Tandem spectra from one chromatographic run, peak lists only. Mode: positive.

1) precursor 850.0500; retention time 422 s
<pre>
807.988  100
675.981  41
494.829  16
471.930  15
248.895  15
153.005  14
805.543  13
650.331  13
809.014  11
299.911  11
408.149  11
243.942  11
150.042  10
245.017  10
246.913  10
615.059  10
607.102  9
619.236  9
</pre>

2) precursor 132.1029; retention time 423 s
<pre>
132.104  100
86.100  60
87.960  16
</pre>

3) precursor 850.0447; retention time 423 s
<pre>
808.004  100
850.050  44
248.910  16
809.040  16
216.957  15
339.945  13
451.957  13
809.940  13
431.933  12
751.297  12
807.892  11
597.287  11
436.943  10
446.908  10
563.993  10
693.947  10
135.007  10
227.926  10
</pre>

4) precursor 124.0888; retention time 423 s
<pre>
124.090  100
95.086  16
</pre>

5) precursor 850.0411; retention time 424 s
<pre>
808.009  100
850.045  85
808.986  28
411.942  16
340.923  13
247.010  12
359.934  11
297.933  11
166.026  10
215.983  10
695.988  9
433.964  9
655.991  9
431.987  8
543.943  8
299.894  8
327.920  8
343.975  7
</pre>

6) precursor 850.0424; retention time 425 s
<pre>
807.993  100
807.936  31
850.030  29
808.965  19
411.945  16
451.941  15
675.977  15
806.547  15
196.903  14
314.773  13
655.987  13
676.038  13
317.939  11
227.916  11
809.007  11
238.971  10
563.985  10
271.853  10
</pre>

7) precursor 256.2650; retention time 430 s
<pre>
256.267  100
237.237  24
197.052  19
149.130  17
143.155  16
197.127  16
97.090  15
159.030  11
239.235  8
152.113  3
</pre>

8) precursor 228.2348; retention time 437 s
<pre>
228.232  100
185.045  22
164.927  20
111.111  17
211.126  16
181.093  14
136.121  12
166.099  12
</pre>

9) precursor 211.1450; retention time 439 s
<pre>
125.100  100
171.118  62
164.925  51
149.063  50
86.094  45
</pre>

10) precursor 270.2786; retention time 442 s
<pre>
166.076  100
193.931  98
251.233  95
173.134  78
233.074  56
</pre>

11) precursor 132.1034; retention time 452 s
<pre>
132.104  100
86.097  45
86.083  15
87.103  10
</pre>

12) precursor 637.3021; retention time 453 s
<pre>
637.307  100
581.248  45
337.031  20
525.180  17
227.039  8
345.244  7
582.245  7
583.244  7
393.068  6
295.120  5
581.097  5
351.181  5
239.016  5
283.058  5
582.203  4
291.086  4
310.041  4
361.998  4
</pre>

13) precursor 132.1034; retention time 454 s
<pre>
132.104  100
86.099  37
121.848  12
121.862  6
</pre>

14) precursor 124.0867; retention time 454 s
<pre>
124.088  100
123.090  11
</pre>

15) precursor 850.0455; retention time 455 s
<pre>
808.002  100
319.933  68
850.050  55
675.970  47
347.935  28
543.988  26
808.959  26
809.004  24
389.972  23
117.096  20
326.732  18
348.979  18
487.916  18
372.176  17
563.960  17
317.950  16
420.990  16
557.211  16
</pre>

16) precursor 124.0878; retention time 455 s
<pre>
124.088  100
123.964  13
124.338  8
</pre>

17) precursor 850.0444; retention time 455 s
<pre>
807.986  100
850.054  54
543.972  25
675.985  22
563.957  20
808.979  19
359.891  17
809.995  17
452.960  17
321.931  16
425.241  16
656.026  16
254.071  15
341.913  15
451.946  14
595.952  14
627.927  14
363.940  13
</pre>

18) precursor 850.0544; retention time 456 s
<pre>
807.992  100
850.060  45
431.958  17
809.008  17
675.971  16
523.931  16
563.968  14
309.860  12
155.984  12
632.763  12
335.006  11
655.967  11
315.942  11
676.967  11
244.878  10
799.072  10
415.087  10
236.003  9
</pre>

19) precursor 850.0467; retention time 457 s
<pre>
807.996  100
808.998  20
808.831  18
676.004  16
524.969  15
220.869  11
675.967  11
299.929  11
655.976  11
412.932  11
329.973  11
233.089  10
563.973  10
175.991  10
319.940  9
455.946  9
584.959  9
808.897  9
</pre>

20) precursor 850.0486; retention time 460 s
<pre>
807.992  100
850.053  49
369.330  33
675.987  24
809.014  15
173.153  13
810.005  12
807.768  11
807.891  11
469.966  10
234.962  10
331.204  9
397.241  9
236.965  9
318.926  9
731.516  8
783.111  8
747.937  8
</pre>

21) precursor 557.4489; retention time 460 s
<pre>
301.213  100
554.451  14
301.073  12
369.343  12
555.159  12
372.081  12
342.235  12
370.335  11
370.365  10
523.319  10
301.167  9
367.197  9
307.042  9
555.256  8
555.326  8
302.222  8
429.156  7
304.931  6
</pre>

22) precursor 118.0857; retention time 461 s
<pre>
118.087  100
108.509  5
</pre>

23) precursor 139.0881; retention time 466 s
<pre>
139.089  100
98.063  27
121.075  21
80.930  18
116.976  16
80.951  16
</pre>

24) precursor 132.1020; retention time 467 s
<pre>
132.103  100
86.096  31
</pre>

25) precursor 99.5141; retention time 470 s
<pre>
89.994  100
</pre>

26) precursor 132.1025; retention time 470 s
<pre>
132.102  100
86.099  16
</pre>

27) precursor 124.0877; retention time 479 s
<pre>
124.089  100
123.090  14
123.965  7
</pre>

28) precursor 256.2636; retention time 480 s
<pre>
231.858  100
166.055  89
138.902  87
198.857  80
196.136  78
233.930  28
</pre>

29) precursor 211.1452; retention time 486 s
<pre>
211.144  100
146.990  12
</pre>

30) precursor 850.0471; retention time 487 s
<pre>
808.004  100
245.945  27
655.958  24
809.995  24
339.944  22
487.094  22
348.955  22
393.103  21
445.863  21
807.915  20
809.001  20
347.245  19
807.850  19
168.883  18
808.840  16
366.990  15
418.728  15
277.901  15
</pre>

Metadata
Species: Staphylococcus capitis
Instrument: maXis
Medium: Tryptic Soy Broth
Material: bacterial culture supernatant extract
Setting: healthy human skin isolate
Extract: methanol
Project: Staphylococcus healthy skin isolates
